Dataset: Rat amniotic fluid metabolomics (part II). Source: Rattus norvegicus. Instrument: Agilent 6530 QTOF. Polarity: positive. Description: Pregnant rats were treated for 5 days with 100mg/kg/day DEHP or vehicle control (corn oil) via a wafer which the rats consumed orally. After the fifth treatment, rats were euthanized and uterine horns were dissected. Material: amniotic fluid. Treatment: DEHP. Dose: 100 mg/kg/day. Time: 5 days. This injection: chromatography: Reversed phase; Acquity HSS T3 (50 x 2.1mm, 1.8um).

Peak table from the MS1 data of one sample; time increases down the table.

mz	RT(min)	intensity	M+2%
181.628	22.61	2.8e3	-
234.152	22.61	2.0e3	-
403.283	22.62	6.2e3	-
193.126	22.62	5.0e3	-
320.237	22.62	3.8e3	-
338.681	22.62	3.8e3	-
288.247	22.62	2.7e3	-
660.391	22.62	2.1e3	-
377.211	22.62	2.0e3	-
393.290	22.62	2.0e3	-
161.118	22.63	4.5e3	-
573.325	22.63	3.0e3	-
650.606	22.63	2.7e3	-
559.386	22.63	2.2e3	-
668.617	22.63	3.5e3	-
422.298	22.64	8.6e3	-
323.640	22.64	7.6e3	-
614.344	22.65	9.4e3	-
447.798	22.65	8.0e3	-
562.329	22.65	8.0e3	-
604.313	22.65	7.9e3	-
291.648	22.65	7.6e3	-
552.333	22.65	7.4e3	-
454.807	22.65	7.2e3	-
289.650	22.65	6.7e3	-
554.335	22.65	6.5e3	-
312.164	22.65	6.2e3	-
283.660	22.65	4.8e3	-
805.527	22.65	4.6e3	-
402.775	22.65	4.3e3	-
606.313	22.65	3.7e3	-
619.295	22.65	3.7e3	-
730.462	22.65	2.8e3	-
289.151	22.65	2.2e3	-
306.671	22.65	2.2e3	-
676.422	22.66	9.3e3	-
596.373	22.66	4.3e3	-
644.400	22.66	3.0e3	-
424.760	22.67	9.5e3	-
890.558	22.67	8.8e3	-
896.575	22.67	7.6e3	-
622.407	22.67	5.5e3	-
718.451	22.67	5.3e3	-
574.384	22.67	3.1e3	-
549.354	22.67	3.0e3	-
666.433	22.67	2.6e3	-
424.172	22.68	5.5e3	-
378.166	22.68	5.5e3	-
464.311	22.68	4.0e3	-
690.464	22.68	4.0e3	-
735.403	22.68	3.9e3	-
285.116	22.68	2.7e3	-
143.061	22.68	2.2e3	-
636.450	22.68	2.1e3	-
723.474	22.68	5.0e3	-
355.198	22.68	3.2e3	-
459.808	22.68	3.2e3	-
130.053	22.68	3.1e3	-
616.875	22.68	2.7e3	-
123.045	22.68	2.5e3	-
658.434	22.68	1.9e3	-
478.180	22.68	1.9e3	-
352.247	22.69	1.1e4	-
198.126	22.69	7.7e3	-
359.167	22.69	6.0e3	-
441.262	22.69	4.0e3	-
561.405	22.69	3.9e3	-
515.355	22.69	2.8e3	-
443.314	22.69	2.6e3	-
669.417	22.69	2.2e3	-
509.352	22.69	2.0e3	-
322.217	22.69	1.9e3	-
363.287	22.70	6.6e3	-
327.225	22.70	4.6e3	-
624.440	22.70	4.4e3	-
281.245	22.70	4.0e3	-
395.265	22.70	3.9e3	-
453.304	22.70	2.6e3	-
333.255	22.70	2.4e3	-
496.341	22.70	1.9e3	-
147.109	22.70	1.9e3	-
160.101	22.71	1.1e4	-
180.614	22.71	6.9e3	-
183.620	22.71	4.9e3	-
497.346	22.71	4.9e3	-
160.612	22.71	4.1e3	-
421.781	22.71	2.9e3	-
181.121	22.71	2.6e3	-
456.316	22.71	2.3e3	-
550.389	22.72	2.7e3	-
401.272	22.72	2.1e3	-
294.672	22.73	2.7e3	-
168.015	22.73	2.2e3	-
421.329	22.73	2.1e3	-
338.334	22.73	2.1e3	-
308.287	22.73	1.9e3	-
481.365	22.73	1.1e4	-
666.640	22.73	1.1e4	18
485.360	22.73	1.0e4	-
289.143	22.73	7.5e3	-
